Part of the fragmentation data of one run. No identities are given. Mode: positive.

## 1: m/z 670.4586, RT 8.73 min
117.0905; 0.006
158.9638; 0.005
175.1337; 0.007
233.1738; 0.006
401.2238; 0.006
505.3338; 0.009
640.4319; 0.006
640.9238; 0.005
667.3861; 0.022
667.5114; 0.047
667.8923; 0.008
667.9548; 0.007
668.3926; 0.016
668.4697; 0.019
668.5161; 0.017
668.9101; 0.006
670.4600; 1.000

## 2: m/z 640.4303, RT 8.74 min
115.0740; 0.015
117.0911; 0.009
157.1237; 0.012
305.1571; 0.031
337.1110; 0.012
390.8532; 0.011
460.8141; 0.009
590.3822; 0.008
590.8898; 0.010
604.8956; 0.007
637.4008; 0.035
637.4321; 0.037
637.5004; 0.021
637.9129; 0.034
638.4113; 0.031
638.5000; 0.016
638.9136; 0.023
640.4303; 1.000

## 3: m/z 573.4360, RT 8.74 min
337.1041; 0.013
553.3834; 0.009
570.4424; 0.019
571.3668; 0.037
571.4167; 0.070
571.8672; 0.025
573.4359; 1.000

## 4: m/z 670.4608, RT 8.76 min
117.0906; 0.009
175.1329; 0.007
233.1781; 0.005
667.3843; 0.006
667.4528; 0.011
667.5096; 0.014
667.8935; 0.005
668.4408; 0.013
668.5151; 0.007
670.4615; 1.000

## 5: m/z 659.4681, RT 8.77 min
115.0739; 0.089
117.0925; 0.119
175.1333; 0.195
233.1782; 0.086
305.1636; 0.288
313.1996; 0.107
331.2167; 0.069
389.2564; 0.213
447.2925; 0.117
505.3382; 0.117
563.3845; 0.108
621.4210; 0.064
626.4060; 0.070
656.4301; 0.137
656.9178; 0.066
656.9501; 0.111
657.4945; 1.000
659.4691; 0.515

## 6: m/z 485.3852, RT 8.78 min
443.3078; 0.009
445.3047; 0.011
483.3588; 0.030
485.3851; 1.000

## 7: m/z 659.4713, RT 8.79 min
115.0763; 0.073
117.0919; 0.235
157.1053; 0.172
175.1352; 0.141
186.1291; 0.075
233.1773; 0.082
305.1605; 0.301
313.1997; 0.119
331.2110; 0.089
389.2542; 0.231
447.2953; 0.174
487.3296; 0.068
505.3349; 0.170
563.3762; 0.098
621.4159; 0.149
656.4458; 0.163
657.4932; 1.000
659.4768; 0.440

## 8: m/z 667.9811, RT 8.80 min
117.0923; 0.853
157.1053; 0.446
175.1334; 0.606
186.1256; 0.257
233.1763; 0.417
313.2025; 0.268
331.2103; 0.278
389.2534; 0.575
447.2931; 0.661
505.3371; 0.544
563.3787; 0.691
621.4199; 0.406
622.4307; 0.262
664.4446; 0.401
664.9341; 0.241
665.4383; 0.837
665.4974; 1.000
666.4302; 0.373

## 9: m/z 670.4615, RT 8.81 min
117.0904; 0.008
175.1347; 0.005
407.2076; 0.007
447.2942; 0.005
505.3383; 0.007
667.4430; 0.007
667.5072; 0.006
670.4622; 1.000

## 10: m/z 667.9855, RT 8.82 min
117.0908; 1.000
157.1025; 0.417
175.1342; 0.597
186.1250; 0.395
233.1722; 0.366
255.1554; 0.243
331.2121; 0.572
389.2541; 0.831
447.2964; 0.691
448.3040; 0.295
505.3412; 0.611
563.3846; 0.486
564.3864; 0.229
621.4236; 0.524
664.4702; 0.499
664.9385; 0.283
665.4844; 0.828
666.4478; 0.532

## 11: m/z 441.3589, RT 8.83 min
371.1657; 0.015
425.3484; 0.024
439.3279; 0.024
441.3580; 1.000

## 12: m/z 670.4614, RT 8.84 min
117.0916; 0.008
175.1359; 0.006
389.2549; 0.006
407.2084; 0.014
447.2941; 0.006
505.3367; 0.006
667.4105; 0.006
667.4582; 0.009
667.5142; 0.007
670.4620; 1.000

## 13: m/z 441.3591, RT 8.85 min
133.1010; 0.013
438.3494; 0.079
439.3226; 0.027
439.3582; 0.055
441.3585; 1.000

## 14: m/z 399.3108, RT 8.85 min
163.0773; 0.035
337.1094; 0.054
338.1084; 0.045
397.3321; 0.507
399.3107; 1.000

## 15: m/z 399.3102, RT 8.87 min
163.0807; 0.041
337.1068; 0.060
397.3314; 0.419
399.3096; 1.000

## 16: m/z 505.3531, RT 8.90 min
249.1116; 0.035
460.3337; 0.054
461.3301; 0.234
462.3329; 0.058
463.3274; 0.037
463.3550; 0.047
464.3620; 0.025
481.3754; 0.025
502.3435; 0.063
502.8524; 0.047
503.3187; 0.100
503.3603; 0.089
505.3522; 1.000

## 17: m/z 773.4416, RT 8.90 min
337.1059; 0.341
338.1091; 0.048
459.3251; 1.000
460.3291; 0.375
461.3315; 0.059

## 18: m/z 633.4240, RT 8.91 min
226.9524; 0.034
317.1768; 0.019
333.2025; 0.019
390.8598; 0.019
447.3167; 0.027
608.3881; 0.022
630.4226; 0.169
630.9274; 0.081
631.4252; 0.458
633.4240; 1.000

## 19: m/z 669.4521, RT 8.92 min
101.0603; 0.006
115.0757; 0.016
117.0888; 0.005
143.1026; 0.009
387.2301; 0.005
389.2560; 0.007
459.3132; 0.006
505.3316; 0.006
619.4038; 0.007
633.4258; 0.005
666.4909; 0.022
666.7498; 0.020
667.0782; 0.017
667.4608; 0.035
669.4523; 1.000

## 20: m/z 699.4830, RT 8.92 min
117.0906; 0.018
186.1251; 0.015
311.2936; 0.014
337.1053; 0.033
349.1842; 0.053
401.2301; 0.016
447.2969; 0.014
459.3242; 0.021
585.4140; 0.011
621.4202; 0.013
669.4509; 0.034
669.9509; 0.021
670.4526; 0.017
696.4440; 0.041
696.9584; 0.027
697.4661; 0.091
697.9621; 0.059
699.4813; 1.000

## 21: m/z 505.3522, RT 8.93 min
249.1124; 0.024
461.3322; 0.090
463.3232; 0.017
463.3581; 0.073
465.3679; 0.018
481.3730; 0.026
502.3509; 0.065
502.8508; 0.062
503.3113; 0.058
503.3551; 0.058
505.3517; 1.000

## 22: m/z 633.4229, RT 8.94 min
226.9532; 0.073
608.7192; 0.049
630.4135; 0.171
630.4651; 0.166
630.9163; 0.075
631.3639; 0.106
631.4253; 0.801
633.4221; 1.000

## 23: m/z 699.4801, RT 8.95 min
117.0893; 0.012
175.1303; 0.011
186.1269; 0.005
311.2946; 0.007
337.1030; 0.011
349.1855; 0.017
389.2558; 0.007
467.3104; 0.006
669.4478; 0.008
696.4595; 0.014
696.9626; 0.011
697.4633; 0.036
697.9638; 0.026
699.4809; 1.000

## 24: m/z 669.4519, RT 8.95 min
115.0743; 0.018
117.0899; 0.011
143.1087; 0.028
203.0549; 0.011
598.4014; 0.013
619.4053; 0.013
633.4116; 0.013
666.4471; 0.031
666.4978; 0.042
666.7492; 0.043
666.9443; 0.014
667.0861; 0.030
667.4445; 0.073
667.4760; 0.073
667.5159; 0.085
667.7516; 0.015
667.8929; 0.020
669.4495; 1.000

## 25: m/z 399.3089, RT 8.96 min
109.1031; 0.035
145.1026; 0.065
147.1160; 0.029
161.0965; 0.028
163.0755; 0.055
163.1473; 0.042
173.1319; 0.038
175.1124; 0.047
213.1623; 0.028
291.2705; 0.043
337.1097; 0.055
365.3236; 0.067
383.3319; 0.065
397.2977; 0.038
399.3096; 1.000

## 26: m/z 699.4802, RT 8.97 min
117.0912; 0.008
175.1344; 0.008
311.2942; 0.006
337.1085; 0.005
349.1848; 0.011
389.2500; 0.008
447.2958; 0.008
505.3310; 0.006
696.4587; 0.008
697.4662; 0.014
697.9619; 0.010
699.4807; 1.000

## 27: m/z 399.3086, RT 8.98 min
95.0856; 0.026
149.1301; 0.027
161.0975; 0.027
337.1040; 0.072
383.3306; 0.040
397.2984; 0.037
399.3098; 1.000

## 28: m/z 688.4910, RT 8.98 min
117.0900; 0.334
175.1358; 0.238
233.1764; 0.237
255.1599; 0.211
331.2220; 0.200
389.2554; 0.668
447.2912; 0.454
505.3345; 0.246
563.3748; 0.296
621.4332; 0.270
655.4349; 0.293
655.9412; 0.396
679.4606; 0.243
685.4796; 1.000
685.9464; 0.211
686.4494; 0.509
686.4839; 0.701
686.9512; 0.504

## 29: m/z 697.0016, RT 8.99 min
117.0900; 0.685
157.1046; 0.238
175.1326; 0.526
186.1280; 0.259
233.1776; 0.409
313.1992; 0.450
337.1064; 0.328
349.1845; 0.314
389.2516; 0.830
429.2827; 0.282
447.2938; 0.592
505.3358; 0.592
563.3763; 0.603
621.4225; 0.345
679.4683; 0.437
693.4656; 0.616
694.4590; 0.426
695.4712; 1.000

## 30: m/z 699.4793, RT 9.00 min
117.0915; 0.007
389.2519; 0.006
447.2974; 0.007
505.3354; 0.006
621.4205; 0.006
697.4600; 0.009
699.4799; 1.000

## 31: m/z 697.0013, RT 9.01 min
99.0810; 0.388
117.0915; 0.948
157.1041; 0.513
175.1331; 0.627
215.1446; 0.341
233.1753; 0.488
313.1992; 0.333
331.2135; 0.311
337.1047; 0.382
389.2514; 0.861
447.2943; 0.690
505.3386; 0.796
563.3719; 0.473
621.4141; 0.479
679.4616; 0.543
693.4557; 0.996
694.4617; 1.000
695.4716; 0.684

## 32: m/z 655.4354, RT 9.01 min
305.1548; 0.052
311.2972; 0.028
337.1061; 0.324
338.1084; 0.303
339.1117; 0.066
340.1166; 0.015
365.1352; 0.015
521.3229; 0.014
632.4307; 0.057
632.9456; 0.028
633.4352; 0.031
652.0750; 0.015
652.4356; 0.091
652.7427; 0.032
652.9304; 0.049
653.4427; 0.214
655.4348; 1.000

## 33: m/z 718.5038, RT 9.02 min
117.0908; 1.000
157.1023; 0.315
175.1331; 0.774
186.1249; 0.447
233.1760; 0.458
331.2102; 0.234
389.2497; 0.628
447.2962; 0.556
505.3375; 0.549
506.3361; 0.228
563.3787; 0.378
621.4212; 0.294
679.4647; 0.363
715.4465; 0.270
715.5046; 0.574
715.5320; 0.567
716.5228; 0.294
718.5009; 0.545

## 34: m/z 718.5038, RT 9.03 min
115.0757; 0.345
117.0911; 0.812
157.1039; 0.359
157.1220; 0.382
175.1345; 0.966
186.1229; 0.350
313.2015; 0.391
389.2513; 0.944
447.2947; 1.000
505.3357; 0.493
563.3760; 0.513
621.4235; 0.346
679.4625; 0.383
715.4365; 0.305
715.5309; 0.847
716.4991; 0.311
716.5388; 0.483
718.5136; 0.705

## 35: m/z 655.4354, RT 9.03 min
158.9642; 0.036
203.0664; 0.021
305.1590; 0.067
337.1066; 0.437
338.1096; 0.365
339.1115; 0.084
504.2998; 0.019
632.4276; 0.038
632.9349; 0.082
633.4370; 0.029
652.0723; 0.020
652.4282; 0.137
652.5331; 0.024
652.8670; 0.020
652.9300; 0.080
653.4378; 0.325
655.4366; 1.000

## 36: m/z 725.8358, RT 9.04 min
117.0889; 0.028
233.1734; 0.017
365.1388; 0.026
447.2914; 0.029
467.3085; 0.038
496.3434; 0.017
496.8283; 0.017
505.3358; 0.019
525.3518; 0.024
593.3215; 0.018
621.4215; 0.021
699.4716; 0.026
699.9814; 0.020
722.3901; 0.019
722.4705; 0.022
723.4025; 0.038
723.4976; 0.103
725.8348; 1.000

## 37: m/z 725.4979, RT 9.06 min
365.1367; 0.028
380.2484; 0.023
409.2770; 0.037
438.2917; 0.034
447.2986; 0.030
467.3106; 0.051
505.3405; 0.023
525.3509; 0.029
554.8732; 0.020
563.3770; 0.027
621.4221; 0.018
706.1553; 0.017
706.4922; 0.019
706.8208; 0.021
722.4705; 0.045
723.3929; 0.059
723.4932; 0.120
725.4996; 1.000

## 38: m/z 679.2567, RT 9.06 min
337.1060; 0.519
338.1084; 0.103
365.1379; 1.000
366.1417; 0.215
675.9543; 0.048
676.4543; 0.055
677.4474; 0.384

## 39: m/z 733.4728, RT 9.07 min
115.0770; 0.058
117.0923; 0.058
337.1039; 0.053
621.4152; 0.049
698.4769; 0.254
698.9733; 0.186
699.4802; 1.000
699.9804; 0.863
700.4020; 0.048
700.4832; 0.437
700.9847; 0.103
701.4942; 0.059
730.0082; 0.093
730.4642; 0.051
730.5104; 0.120
730.9891; 0.046
731.4662; 0.161
731.5193; 0.333

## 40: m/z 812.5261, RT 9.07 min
133.0876; 0.028
144.0768; 0.035
226.9474; 0.036
232.1351; 0.029
337.1002; 0.035
365.1346; 0.045
808.5692; 0.029
809.5314; 0.105
810.0118; 0.033
810.0496; 0.049
810.5424; 0.070
812.5239; 1.000

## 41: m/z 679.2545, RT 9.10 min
337.1059; 0.556
338.1107; 0.073
365.1383; 1.000
366.1415; 0.257
675.9535; 0.052
676.4571; 0.057
677.4517; 0.414

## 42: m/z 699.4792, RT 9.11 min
115.0749; 0.011
117.0923; 0.012
175.1344; 0.006
337.1069; 0.011
349.1874; 0.018
389.2536; 0.007
401.2320; 0.010
447.2932; 0.007
505.3280; 0.010
563.3766; 0.006
621.4167; 0.006
696.4581; 0.015
696.9637; 0.009
697.4127; 0.006
697.4656; 0.032
697.9691; 0.024
699.4791; 1.000

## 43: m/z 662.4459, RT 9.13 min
101.0590; 0.044
337.1028; 0.047
599.4370; 0.215
658.9320; 0.277
659.4433; 0.354
659.5099; 0.414
659.9299; 0.069
660.4369; 0.177
660.5039; 0.183
662.4431; 1.000

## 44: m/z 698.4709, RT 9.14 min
115.0746; 0.016
117.0922; 0.007
175.1326; 0.007
331.2149; 0.007
337.1088; 0.011
349.1822; 0.012
401.2335; 0.011
447.2914; 0.009
505.3342; 0.007
619.4064; 0.006
662.4492; 0.006
695.4442; 0.019
695.4926; 0.016
695.5441; 0.014
696.4500; 0.025
696.5373; 0.016
696.9581; 0.014
698.4727; 1.000

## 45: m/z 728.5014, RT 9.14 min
599.4291; 0.029
724.9711; 0.127
725.4999; 0.530
725.8353; 0.625
725.9720; 0.044
726.1705; 0.414
726.5045; 0.199
726.8380; 0.069
728.5015; 1.000

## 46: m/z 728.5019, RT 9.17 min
599.4323; 0.013
724.9717; 0.062
725.4992; 0.260
725.8355; 0.278
725.9766; 0.016
726.1697; 0.186
726.5052; 0.113
726.8398; 0.039
728.5010; 1.000

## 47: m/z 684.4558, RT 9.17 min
87.0441; 0.025
157.1236; 0.024
313.1983; 0.020
337.1110; 0.021
338.1115; 0.021
339.1128; 0.021
365.1376; 0.017
366.1380; 0.037
367.1449; 0.041
632.4394; 0.018
661.4448; 0.046
661.9515; 0.047
680.9443; 0.296
681.4498; 0.231
681.9537; 0.106
682.4470; 0.037
682.9477; 0.033
684.4567; 1.000

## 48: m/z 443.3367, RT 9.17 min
179.0694; 0.051
315.0986; 0.065
389.1721; 0.045
441.3208; 0.040
443.3352; 1.000

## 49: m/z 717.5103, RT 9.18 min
117.0916; 0.160
157.1226; 0.153
175.1334; 0.207
233.1770; 0.152
313.1968; 0.128
331.2157; 0.157
389.2526; 0.270
409.2684; 0.167
438.2881; 0.121
447.2961; 0.367
505.3403; 0.222
563.3784; 0.175
599.4255; 0.122
621.4231; 0.216
680.4568; 0.195
684.9600; 0.122
714.5242; 0.127
715.5325; 1.000

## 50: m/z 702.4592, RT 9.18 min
87.0438; 0.056
337.1038; 0.062
349.1841; 0.112
365.1374; 0.148
698.4697; 0.059
698.9760; 0.406
699.4799; 1.000
699.7697; 0.044
699.9808; 0.632
700.4819; 0.374
702.4543; 0.967

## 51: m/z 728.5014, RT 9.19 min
117.0911; 0.009
175.1336; 0.006
389.2521; 0.008
447.2929; 0.008
505.3380; 0.007
563.3816; 0.007
599.4286; 0.007
621.4252; 0.006
724.9696; 0.020
725.4995; 0.138
725.8351; 0.154
725.9730; 0.006
726.1696; 0.112
726.5042; 0.058
726.8362; 0.021
728.5012; 1.000

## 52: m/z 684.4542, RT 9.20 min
337.1083; 0.016
338.1081; 0.018
339.1048; 0.014
365.1378; 0.025
366.1398; 0.030
367.1393; 0.027
389.2523; 0.011
632.4381; 0.012
661.4500; 0.045
661.9599; 0.022
662.4576; 0.016
680.4477; 0.015
680.8420; 0.012
680.9415; 0.226
681.4469; 0.166
681.9488; 0.068
682.4448; 0.037
684.4582; 1.000

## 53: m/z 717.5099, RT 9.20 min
117.0905; 0.316
157.1037; 0.141
175.1332; 0.257
313.2008; 0.149
331.2099; 0.195
389.2520; 0.427
447.2930; 0.544
505.3362; 0.267
506.3371; 0.158
563.3811; 0.290
564.3835; 0.146
599.4319; 0.243
621.4244; 0.276
679.4653; 0.183
680.4500; 0.161
714.4748; 0.150
715.5350; 1.000
717.5102; 0.496

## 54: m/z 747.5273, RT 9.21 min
117.0909; 0.425
157.1223; 0.181
175.1340; 0.426
186.1253; 0.327
233.1774; 0.176
331.2103; 0.170
389.2511; 0.393
447.2954; 0.476
505.3349; 0.353
563.3742; 0.277
621.4218; 0.188
679.4622; 0.198
725.5027; 0.449
725.8340; 0.582
726.1740; 0.425
726.5068; 0.163
745.4860; 0.235
745.5432; 1.000

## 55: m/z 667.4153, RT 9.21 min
599.3743; 0.084
599.4309; 1.000
600.4359; 0.362
621.4132; 0.169
622.4153; 0.060
636.4138; 0.053
636.9138; 0.041
664.4781; 0.139
665.3831; 0.061
665.4471; 0.184

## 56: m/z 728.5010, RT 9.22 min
117.0902; 0.008
337.1037; 0.007
389.2539; 0.006
447.2938; 0.008
505.3359; 0.007
563.3806; 0.006
621.4230; 0.006
724.9737; 0.007
725.5001; 0.104
725.8350; 0.132
726.1700; 0.090
726.5048; 0.049
726.8395; 0.016
728.5012; 1.000

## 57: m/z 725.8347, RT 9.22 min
117.0916; 0.059
157.1028; 0.026
157.1220; 0.029
175.1329; 0.041
186.1255; 0.038
233.1738; 0.035
337.1068; 0.086
389.2554; 0.070
447.2945; 0.082
448.2982; 0.022
505.3347; 0.050
563.3755; 0.051
599.4294; 0.027
621.4198; 0.042
679.4638; 0.045
723.3976; 0.064
723.5020; 0.033
725.8352; 1.000

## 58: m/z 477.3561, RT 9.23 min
475.3191; 0.040
477.3569; 1.000

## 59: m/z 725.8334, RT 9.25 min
115.0750; 0.028
117.0917; 0.062
157.1222; 0.026
175.1335; 0.053
186.1249; 0.049
215.1464; 0.027
313.2015; 0.031
331.2115; 0.025
337.1064; 0.123
389.2526; 0.061
409.2714; 0.028
447.2948; 0.063
505.3355; 0.050
563.3781; 0.055
621.4201; 0.037
679.4591; 0.040
723.3967; 0.027
725.8359; 1.000

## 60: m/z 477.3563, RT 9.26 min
135.0038; 0.016
240.9188; 0.017
306.1308; 0.014
361.1920; 0.017
362.1979; 0.016
475.3029; 0.026
477.3568; 1.000

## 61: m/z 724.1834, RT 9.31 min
115.0753; 0.583
117.0912; 1.000
371.2436; 0.442
380.2483; 0.457
389.2508; 0.908
409.2689; 0.575
438.2839; 0.671
447.2932; 0.731
467.3108; 0.759
496.3290; 0.605
505.3381; 0.598
525.3465; 0.539
554.3754; 0.489
563.3772; 0.876
621.4250; 0.545
667.3319; 0.974
679.4590; 0.703
721.4923; 0.592

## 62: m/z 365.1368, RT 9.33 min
90.9767; 0.234
105.0331; 0.059
149.0224; 0.028
158.9630; 0.160
226.9515; 0.065
243.1025; 0.079
365.1368; 1.000

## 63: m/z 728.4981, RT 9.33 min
725.5002; 0.824
725.8350; 1.000
726.1691; 0.721
726.5026; 0.370
726.8367; 0.131
728.4983; 0.519

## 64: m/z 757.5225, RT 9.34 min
175.1330; 0.008
186.1245; 0.016
226.9522; 0.006
365.1331; 0.006
389.2510; 0.009
445.2345; 0.006
505.3327; 0.009
621.4270; 0.006
679.4626; 0.008
727.4935; 0.015
727.9950; 0.011
728.5003; 0.016
753.9880; 0.018
754.5088; 0.067
754.9976; 0.008
755.5095; 0.056
755.5570; 0.035
757.5212; 1.000

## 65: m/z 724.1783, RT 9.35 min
115.0759; 0.479
117.0904; 0.649
186.1275; 0.507
313.2021; 0.463
380.2443; 0.466
389.2544; 0.516
409.2699; 0.567
409.7704; 0.434
438.2906; 1.000
447.2952; 0.677
467.3103; 0.887
467.8123; 0.518
496.3276; 0.466
505.3367; 0.656
525.3536; 0.636
621.4184; 0.610
679.4617; 0.840
721.4962; 0.856

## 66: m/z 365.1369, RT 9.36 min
90.9765; 0.211
105.0336; 0.028
158.9652; 0.147
226.9542; 0.036
243.0993; 0.091
365.1360; 1.000

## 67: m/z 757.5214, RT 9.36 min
117.0926; 0.008
175.1337; 0.005
233.1760; 0.008
389.2519; 0.006
447.2940; 0.008
505.3349; 0.005
621.4204; 0.006
727.4886; 0.005
728.5012; 0.005
753.9964; 0.006
754.5062; 0.020
755.5120; 0.015
757.5221; 1.000

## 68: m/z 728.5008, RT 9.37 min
725.5002; 0.797
725.8344; 1.000
726.1694; 0.735
726.5023; 0.337
726.8370; 0.159
728.4984; 0.143

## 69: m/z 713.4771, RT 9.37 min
175.1348; 0.014
389.2530; 0.011
399.2137; 0.011
409.2668; 0.012
438.2898; 0.025
467.3095; 0.015
621.4281; 0.013
623.4604; 0.016
624.4686; 0.012
690.4723; 0.024
690.9739; 0.020
709.9601; 0.025
710.4718; 0.019
710.5307; 0.014
711.4156; 0.017
711.4881; 0.034
711.5310; 0.051
713.4774; 1.000

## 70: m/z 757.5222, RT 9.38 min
117.0910; 0.008
175.1330; 0.005
233.1758; 0.005
389.2513; 0.007
447.2955; 0.009
505.3345; 0.006
563.3801; 0.006
621.4180; 0.006
755.5648; 0.008
757.5217; 1.000

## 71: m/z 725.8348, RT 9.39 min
175.1329; 0.010
389.2528; 0.012
409.2697; 0.011
409.7724; 0.009
438.2883; 0.015
438.7927; 0.009
447.2950; 0.012
467.3078; 0.011
496.3275; 0.011
496.8341; 0.008
505.3354; 0.011
525.3615; 0.008
563.3721; 0.012
621.4203; 0.011
679.4670; 0.008
723.3962; 0.031
723.5120; 0.008
725.8353; 1.000

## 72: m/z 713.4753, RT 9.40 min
117.0922; 0.018
262.2543; 0.054
263.2546; 0.014
389.2546; 0.017
409.2697; 0.024
505.3382; 0.016
516.4795; 0.018
534.4935; 0.022
690.4752; 0.023
690.9719; 0.036
691.4810; 0.014
709.9750; 0.040
710.4634; 0.034
710.5284; 0.020
710.9771; 0.017
711.4863; 0.038
711.5403; 0.059
713.4773; 1.000

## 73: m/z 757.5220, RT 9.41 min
117.0904; 0.005
175.1332; 0.006
186.1254; 0.006
389.2515; 0.006
447.2947; 0.008
505.3334; 0.006
563.3770; 0.006
621.4177; 0.006
755.5604; 0.006
757.5223; 1.000

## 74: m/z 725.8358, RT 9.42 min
117.0922; 0.006
380.2464; 0.011
389.2528; 0.008
409.2711; 0.015
438.2913; 0.019
438.7925; 0.010
447.2938; 0.014
467.3147; 0.020
467.8144; 0.009
496.3315; 0.017
496.8295; 0.008
505.3376; 0.009
525.3511; 0.011
554.3740; 0.008
563.3717; 0.008
679.4629; 0.014
723.4928; 0.010
725.8350; 1.000

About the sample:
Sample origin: Homo sapiens
Mass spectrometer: impact
Preparation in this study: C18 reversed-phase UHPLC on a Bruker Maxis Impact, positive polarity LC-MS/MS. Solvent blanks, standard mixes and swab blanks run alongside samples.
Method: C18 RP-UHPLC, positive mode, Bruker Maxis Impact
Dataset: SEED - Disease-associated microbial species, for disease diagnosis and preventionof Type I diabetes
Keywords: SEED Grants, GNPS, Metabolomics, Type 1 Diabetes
